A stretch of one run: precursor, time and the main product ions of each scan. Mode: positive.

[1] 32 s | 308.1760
308.176 100
258.148 1
196.119 4
195.116 41
168.123 1
167.119 11
166.099 2
154.077 2
125.072 10
120.081 1
110.072 2
98.061 5
86.098 4
84.081 2

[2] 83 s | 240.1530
240.151 6
235.118 18
211.145 6
207.122 4
199.180 9
183.148 5
157.074 3
156.077 94
138.066 6
110.071 41
95.062 3
87.099 9
86.096 100
83.062 3

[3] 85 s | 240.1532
236.122 3
235.119 16
211.146 4
207.123 3
200.180 4
199.182 11
183.154 4
166.062 7
157.080 6
156.077 79
129.101 3
110.072 29
87.100 3
86.096 100

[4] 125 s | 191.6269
179.133 3
178.135 6
166.061 5
155.095 2
148.070 3
138.071 3
136.054 2
132.101 7
110.071 100
97.060 2
94.048 2
93.045 4
86.096 78
84.073 3

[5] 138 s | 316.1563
272.127 100
240.126 15
229.148 31
200.145 18
188.088 23
183.118 15
130.046 19
129.098 36
120.077 18
112.083 13
104.050 13
86.094 21
84.078 14
84.042 27

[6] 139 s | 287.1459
215.121 7
214.119 49
197.094 8
186.123 22
169.100 13
142.090 27
129.096 6
127.080 20
120.074 25
116.064 100
112.080 13
110.064 13
86.091 15
84.077 5

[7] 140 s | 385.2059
385.206 10
339.205 3
273.135 4
272.133 36
268.138 4
254.124 1
216.121 8
215.117 100
171.096 3
169.117 4
155.066 12
143.103 2
127.074 13
86.088 7

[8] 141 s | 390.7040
341.213 15
245.103 9
244.099 100
227.074 10
211.118 9
197.138 6
183.127 22
181.111 8
169.113 6
147.058 28
130.033 13
129.086 19
86.085 15
84.070 45

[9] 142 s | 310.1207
279.076 12
251.082 9
245.127 13
245.094 12
244.130 100
217.102 16
147.091 16
130.066 9
130.031 11
129.083 9
120.063 26
104.037 83
84.068 16
84.032 9

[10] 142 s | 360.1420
360.141 30
245.091 4
230.124 10
229.121 100
229.066 12
217.102 5
201.076 10
200.109 5
129.083 5
120.063 4
116.052 3
104.037 20
86.083 9
84.068 3

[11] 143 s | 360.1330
360.132 32
245.088 14
230.119 9
229.116 100
229.063 10
228.094 6
217.098 25
201.071 9
200.105 22
120.060 15
116.050 10
110.052 8
104.035 26
86.081 25

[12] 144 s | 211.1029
211.103 100
194.080 1
184.117 1
183.113 12
155.124 5
155.048 1
154.043 17
153.037 3
139.104 1
138.101 6
137.043 1
114.069 4
98.040 6
86.079 12

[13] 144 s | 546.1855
377.116 22
376.114 100
286.120 46
279.080 14
268.113 13
262.075 13
261.072 78
233.083 49
215.097 16
211.103 10
183.114 12
143.090 14
136.049 46
116.048 20

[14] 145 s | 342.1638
342.164 19
230.107 10
229.105 100
212.101 1
211.098 10
184.112 1
183.109 8
132.074 1
86.077 12

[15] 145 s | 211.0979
211.098 100
209.083 1
194.078 1
184.112 1
183.110 12
155.120 4
155.045 2
154.039 12
153.031 2
138.098 4
114.066 3
98.039 5
87.080 1
86.077 12

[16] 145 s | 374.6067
245.106 10
245.077 10
244.112 100
233.045 40
217.087 14
215.037 11
185.051 35
167.045 69
147.079 14
129.074 9
120.054 12
116.046 16
104.030 12
86.077 14

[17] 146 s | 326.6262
310.138 15
245.073 10
244.070 100
227.048 15
213.108 19
211.093 5
197.081 18
186.123 5
185.120 40
169.092 23
147.041 22
130.018 15
86.075 37
84.024 7

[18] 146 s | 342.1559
342.155 19
231.109 2
230.101 9
229.099 100
227.121 1
213.108 2
211.093 11
199.132 2
185.119 3
183.106 11
132.068 1
126.023 2
86.075 15

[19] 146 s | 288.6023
252.086 6
251.083 46
224.099 5
223.096 43
178.086 26
161.066 5
138.029 4
117.043 4
116.039 73
111.044 7
110.042 100
95.034 4
86.073 25
83.038 3

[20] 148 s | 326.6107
310.122 14
245.060 9
244.059 100
227.038 16
213.098 20
211.081 5
197.071 16
191.090 4
185.111 43
169.084 24
147.034 23
130.012 13
86.071 39
84.020 6

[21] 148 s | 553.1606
553.161 100
440.112 19
343.091 12
326.074 6
325.085 19
309.048 11
229.083 40
212.037 14
211.078 10
195.015 6
184.050 6
183.092 7
167.029 8
86.069 5

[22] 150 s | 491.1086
344.056 4
263.044 9
245.040 2
235.060 11
231.077 2
230.074 12
229.072 100
217.056 2
213.046 2
183.083 1
136.026 17
120.037 3
116.029 2
86.065 3

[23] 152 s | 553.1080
553.107 2
328.081 2
327.077 17
326.074 100
325.055 5
230.064 4
229.061 28
228.041 7
200.058 13
183.038 3
155.054 5
141.044 3
126.003 2
86.061 5

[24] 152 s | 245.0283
245.028 100
218.044 3
217.045 7
172.042 6
155.012 2
154.010 36
153.003 4
148.015 2
130.994 2
126.026 1
121.038 2
120.032 27
98.019 3
86.061 1

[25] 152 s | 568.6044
339.064 12
231.020 10
230.020 100
229.061 6
226.026 27
213.001 10
198.043 8
197.048 4
183.075 6
133.006 5
129.049 10
115.039 7
86.062 11
84.046 6

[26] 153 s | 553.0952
553.094 1
328.071 2
327.069 17
326.067 100
325.046 5
230.059 4
229.056 31
228.036 7
200.053 15
183.033 3
155.051 5
141.041 3
126.000 2
86.059 5

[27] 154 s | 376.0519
376.052 29
246.017 2
245.017 17
244.016 2
230.053 11
229.050 100
218.036 2
217.035 19
185.080 2
183.066 3
132.043 1
121.029 2
120.026 30
86.057 5

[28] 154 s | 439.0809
439.081 78
327.054 6
326.051 35
325.076 8
324.073 57
230.048 5
229.045 38
213.057 7
212.046 10
211.043 100
184.063 5
183.061 49
116.014 23
86.055 39

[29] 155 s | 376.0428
376.043 29
245.011 16
230.048 9
229.045 100
218.032 2
217.030 19
213.060 2
185.076 4
183.061 2
132.038 2
121.025 3
120.023 37
116.015 2
86.055 6

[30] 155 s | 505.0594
277.022 4
250.042 2
249.039 10
230.047 11
230.003 8
229.045 100
226.011 2
183.062 2
137.013 2
136.010 15
118.992 1
116.014 1
110.019 1
86.054 6

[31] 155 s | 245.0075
245.007 100
217.026 8
172.028 7
154.999 3
153.997 39
152.990 7
137.001 1
130.985 2
125.008 2
121.024 6
120.021 57
103.003 2
98.011 13
91.009 1

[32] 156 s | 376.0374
376.036 30
263.009 4
247.024 5
245.007 21
230.043 10
229.042 100
219.042 11
217.026 23
185.073 8
169.050 4
136.010 6
121.023 4
120.021 46
86.054 9

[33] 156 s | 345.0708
252.044 9
251.041 73
234.023 7
230.057 7
229.055 52
224.061 7
223.058 53
217.055 7
178.056 34
165.989 9
138.006 7
116.020 31
110.023 100
86.059 25

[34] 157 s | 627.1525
627.153 84
530.130 6
399.076 6
384.111 19
383.108 100
286.086 16
245.052 9
230.085 6
229.083 50
217.065 17
183.092 3
155.033 28
127.046 16
120.043 8

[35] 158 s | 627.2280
627.228 85
530.194 9
399.124 6
384.158 19
383.154 100
286.120 17
245.082 12
230.113 7
229.110 58
217.091 18
183.114 6
155.051 33
127.061 20
120.057 11

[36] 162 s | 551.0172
365.368 17
337.361 12
263.247 8
245.229 8
235.240 15
231.210 11
230.208 100
217.222 13
213.175 10
183.224 8
155.144 15
136.131 24
127.138 5
120.129 5

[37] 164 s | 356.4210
356.421 71
244.289 13
243.284 100
240.290 3
240.256 2
239.287 23
227.258 3
197.221 7
155.155 3
132.164 8
127.098 2
120.137 3
118.145 3
116.125 3

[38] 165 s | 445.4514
399.388 31
384.409 12
383.408 47
286.311 12
263.261 17
245.243 23
235.253 60
229.262 57
217.235 23
155.154 20
137.143 10
136.139 100
127.146 13
120.137 12

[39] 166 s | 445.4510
399.388 31
384.409 12
383.407 60
286.308 17
263.261 15
245.241 22
235.253 60
229.261 62
217.235 27
155.154 20
137.142 12
136.138 100
127.146 14
120.136 10

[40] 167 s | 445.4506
399.388 31
384.408 15
383.406 62
286.308 17
263.261 17
245.240 22
236.257 11
235.253 66
229.261 70
217.234 25
155.153 20
136.139 100
127.146 14
120.136 12

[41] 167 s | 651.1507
609.621 13
337.379 9
300.331 27
245.242 11
244.244 12
231.223 11
230.220 100
217.234 11
201.217 25
183.234 18
173.208 27
155.154 15
136.137 11
120.136 9

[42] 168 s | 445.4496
399.388 33
384.409 15
383.407 58
286.308 15
263.260 21
245.242 30
236.258 9
235.254 65
229.260 65
217.235 26
155.152 19
137.140 12
136.138 100
127.146 10

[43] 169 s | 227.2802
227.280 100
209.152 2
197.785 1
185.200 2
183.236 3
183.173 2
153.176 2
140.171 2
128.115 2
114.142 12
113.088 2
87.124 2

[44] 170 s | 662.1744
659.697 29
658.692 35
583.586 15
383.405 14
333.345 19
298.312 13
245.227 100
244.241 21
229.258 28
220.209 24
192.201 60
183.235 17
150.172 13
120.134 14

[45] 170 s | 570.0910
455.474 23
358.364 54
342.337 31
245.228 100
229.260 31
227.207 32
217.233 40
213.258 33
199.236 24
199.198 26
195.203 39
184.157 33
120.135 55
84.083 24

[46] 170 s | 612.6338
583.591 49
344.339 100
342.337 26
298.349 27
287.282 60
259.274 22
245.226 83
227.207 35
217.232 26
199.235 96
199.199 24
197.219 24
174.146 52
120.136 24

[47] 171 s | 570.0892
455.475 21
358.360 37
342.338 23
245.227 100
230.219 17
229.259 33
227.206 17
217.234 25
213.255 32
199.199 18
184.158 24
132.163 16
126.113 15
120.135 36

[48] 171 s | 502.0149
399.383 14
384.407 9
383.402 51
376.392 10
286.306 13
245.240 23
230.264 12
229.259 100
217.233 25
213.256 32
155.153 18
136.137 46
127.145 13
120.136 23

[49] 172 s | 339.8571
326.357 4
325.351 21
240.221 5
223.188 4
213.216 10
212.215 100
197.196 6
195.181 21
185.190 27
183.177 9
168.157 4
156.152 4
141.134 4
116.123 71

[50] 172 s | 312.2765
312.276 100
296.244 8
295.242 44
194.184 11
188.157 9
180.165 8
169.155 4
168.156 7
167.148 6
156.151 25
154.135 6
146.126 5
144.147 4
129.128 6

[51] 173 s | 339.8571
325.349 27
308.314 5
268.246 6
213.220 18
212.215 100
195.179 15
192.191 13
185.189 9
183.177 7
168.156 7
146.163 8
130.125 7
120.134 7
116.124 67

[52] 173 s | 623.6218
606.587 23
583.591 9
440.452 13
395.368 12
344.339 8
326.356 11
309.285 10
281.278 21
245.235 9
230.264 14
229.258 100
227.205 13
217.230 8
212.198 19

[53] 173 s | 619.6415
583.588 42
455.471 27
344.337 76
342.336 40
326.356 74
326.320 22
266.271 25
245.227 36
229.259 100
227.207 36
217.230 38
213.257 76
199.197 29
120.135 44

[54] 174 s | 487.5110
487.511 59
375.381 10
374.377 46
274.288 10
273.283 57
272.284 10
245.275 25
229.237 15
216.240 10
215.236 100
189.232 9
188.228 70
132.140 61
105.117 12

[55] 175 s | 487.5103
487.512 46
375.378 13
374.375 52
274.288 10
273.282 48
245.276 18
229.237 15
216.239 12
215.236 100
189.234 9
188.229 59
132.140 47
130.124 5
105.118 8

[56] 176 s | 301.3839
284.348 8
215.180 3
187.238 3
186.235 4
174.114 4
150.198 2
148.182 4
147.178 68
131.150 7
130.144 52
129.160 60
120.135 4
95.129 6
84.118 100

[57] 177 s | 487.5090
487.510 47
375.377 9
374.374 47
274.285 6
273.282 49
272.281 5
257.244 4
245.275 21
229.237 8
216.238 8
215.235 100
189.233 5
188.228 37
132.140 30

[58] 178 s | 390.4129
390.413 66
278.284 9
277.278 100
274.287 6
273.282 28
245.274 20
231.253 8
189.230 11
188.227 78
132.139 35
130.122 8
120.134 21
117.111 5
105.116 5

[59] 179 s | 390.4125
390.413 67
278.285 19
277.278 100
274.289 7
273.279 32
245.271 19
231.254 5
188.226 80
146.163 5
133.143 8
132.139 40
130.122 11
120.133 22
116.122 9

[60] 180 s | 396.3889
396.389 23
350.365 15
280.261 8
279.258 59
269.269 11
251.250 33
236.242 5
224.246 10
223.244 100
195.235 4
194.204 34
154.191 22
140.133 7
138.115 5

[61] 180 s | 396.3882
396.390 21
353.357 15
350.363 22
279.257 60
269.269 14
251.250 35
229.257 32
224.248 14
223.243 100
212.211 32
194.204 35
185.189 12
154.192 25
140.133 9

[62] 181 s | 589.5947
327.355 17
326.351 100
265.255 5
264.251 26
237.246 5
236.244 39
229.256 24
219.210 21
184.157 7
163.122 19
152.102 4
151.117 28
134.082 10
133.098 4

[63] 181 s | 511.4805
380.324 5
284.237 7
283.232 41
256.228 15
255.225 100
245.223 6
230.258 5
229.255 18
228.222 11
227.218 74
199.207 3
158.129 5
131.127 4
130.122 46

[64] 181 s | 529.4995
380.330 16
299.234 4
284.236 10
283.233 56
256.230 14
255.226 100
245.221 5
230.257 5
229.256 46
228.219 13
227.217 83
158.129 5
155.152 6
130.121 44

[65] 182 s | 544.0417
341.337 10
261.248 14
245.207 9
244.239 6
233.243 15
229.256 48
217.199 6
207.202 17
194.202 9
183.229 10
136.137 6
120.133 10
120.108 18
116.121 100

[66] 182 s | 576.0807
455.466 57
344.334 100
342.336 27
245.228 28
229.257 25
227.203 41
225.259 46
217.230 55
215.233 36
199.194 28
197.251 65
120.133 45
116.121 23
84.080 31

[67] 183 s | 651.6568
408.427 7
326.353 4
309.317 15
245.239 13
244.236 100
230.214 2
229.254 6
227.202 3
217.229 3
215.235 3
183.227 3
147.141 13
130.107 4
116.120 3

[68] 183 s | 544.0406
358.340 6
341.336 8
313.331 5
261.252 9
245.234 6
245.216 6
233.241 38
229.256 41
217.230 5
207.203 7
151.189 7
120.108 22
117.126 7
116.121 100

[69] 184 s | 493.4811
493.479 23
447.456 19
376.351 35
349.347 7
348.344 33
280.258 17
279.256 100
269.266 7
251.249 22
224.245 8
223.241 63
215.233 15
195.206 12
194.202 91

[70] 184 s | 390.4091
390.410 53
278.279 9
277.276 100
273.278 35
245.271 26
217.268 5
189.229 10
188.226 98
133.141 6
132.138 46
131.131 6
130.121 12
120.133 24
105.115 8

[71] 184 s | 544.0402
533.486 5
471.478 5
358.342 6
261.247 6
245.235 5
245.217 5
233.241 25
230.256 7
229.255 41
183.233 5
120.133 5
120.107 18
117.125 9
116.121 100

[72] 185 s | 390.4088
390.409 63
278.278 12
277.275 100
274.282 5
273.278 37
246.275 3
245.272 25
231.250 6
189.228 8
188.226 78
132.138 23
131.129 3
130.121 4
120.133 14

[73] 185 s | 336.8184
328.316 10
320.267 13
319.282 43
275.272 9
259.230 22
234.153 31
231.224 25
222.232 15
221.225 12
183.231 15
146.098 10
143.183 9
116.121 100
84.120 10

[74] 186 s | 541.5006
541.504 16
376.351 13
279.255 77
252.252 15
251.248 97
229.257 12
224.243 16
223.241 100
195.233 17
182.195 12
180.181 83
154.190 23
152.137 25
116.121 19

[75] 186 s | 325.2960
323.299 3
264.231 4
244.237 5
222.224 3
179.170 9
178.164 100
166.193 3
133.141 8
132.137 39
130.122 5
121.138 3
120.132 48
117.110 4
93.112 4

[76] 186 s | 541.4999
541.504 15
376.349 14
279.255 78
252.251 10
251.247 100
229.253 32
224.245 8
223.241 72
215.232 10
195.234 11
180.179 42
154.189 12
152.137 17
116.121 17

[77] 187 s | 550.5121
548.458 44
547.459 41
365.375 39
359.315 31
337.371 39
326.347 26
245.223 31
230.213 100
229.254 56
217.229 38
215.232 30
155.148 38
120.133 30
116.121 43

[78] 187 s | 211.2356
211.235 100
183.229 18
182.195 10
170.129 4
155.134 5
154.145 7
152.127 5
138.093 4
137.133 4
136.173 6
122.111 4
115.144 5
103.094 5
98.103 8

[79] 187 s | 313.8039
302.265 8
301.260 55
274.260 6
273.252 100
206.146 21
200.251 5
189.129 6
188.126 22
178.137 41
161.124 8
160.119 43
132.113 6
117.123 6
116.120 69

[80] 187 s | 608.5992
384.371 35
364.345 45
344.331 31
336.336 84
259.264 48
251.209 74
245.230 30
230.212 49
229.255 100
209.217 38
206.172 40
183.229 34
120.131 40
116.120 38

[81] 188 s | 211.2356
211.236 100
193.161 4
183.229 22
182.197 5
164.174 6
154.144 14
149.196 5
146.156 4
136.176 4
115.134 4
114.142 4
95.126 5
93.109 4
84.116 6

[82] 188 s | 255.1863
255.186 68
238.171 10
237.168 47
228.184 8
227.179 70
210.164 8
209.161 79
182.155 8
182.140 7
181.154 100
179.136 4
155.128 9
154.131 32
128.104 7

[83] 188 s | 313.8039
302.264 13
301.259 58
274.254 11
273.252 100
255.233 4
231.186 4
206.146 36
200.250 9
188.126 39
183.229 7
178.137 39
160.120 44
132.113 4
116.120 82

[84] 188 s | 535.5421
535.542 13
418.414 6
321.317 32
294.315 20
293.312 100
266.309 9
265.304 61
237.298 24
196.253 12
194.202 19
182.195 19
181.183 5
180.179 67
124.128 4

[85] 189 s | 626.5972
511.485 18
399.356 17
398.353 82
327.350 16
326.347 100
301.259 65
273.252 92
211.235 74
206.144 19
188.126 29
183.228 39
178.138 24
160.119 28
116.120 19

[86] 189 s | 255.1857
255.186 71
238.172 14
237.168 51
228.181 8
227.179 87
210.164 6
209.162 80
182.155 11
182.140 12
181.153 100
179.138 6
155.127 5
154.130 27
127.109 4

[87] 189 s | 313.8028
302.260 8
301.259 57
277.334 5
274.254 10
273.251 100
206.143 30
200.250 5
188.126 31
183.226 6
178.137 39
160.120 44
132.112 6
117.124 6
116.120 61

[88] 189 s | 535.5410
535.536 9
418.406 8
321.317 41
294.315 12
293.312 100
266.311 7
265.304 50
237.299 13
215.234 7
196.252 12
194.200 19
182.196 21
181.179 8
180.180 47

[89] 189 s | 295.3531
295.352 54
278.337 24
277.336 100
253.202 14
179.225 26
171.194 17
163.180 16
135.172 37
125.147 29
109.146 30
105.115 34
99.122 15
95.127 21
81.104 23

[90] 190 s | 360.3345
360.334 100
314.310 17
300.287 79
296.289 16
282.268 49
270.264 75
258.258 22
214.176 18
182.172 17
168.151 32
167.143 20
156.146 37
155.139 27
103.082 18

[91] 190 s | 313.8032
302.259 12
301.260 43
274.256 13
273.251 100
206.143 18
201.255 7
200.250 33
198.232 7
188.124 20
183.230 8
178.137 37
160.120 50
117.125 7
116.120 79

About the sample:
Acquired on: maXis
Method: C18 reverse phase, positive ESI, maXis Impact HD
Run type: blank
Title: HMP cultures full set
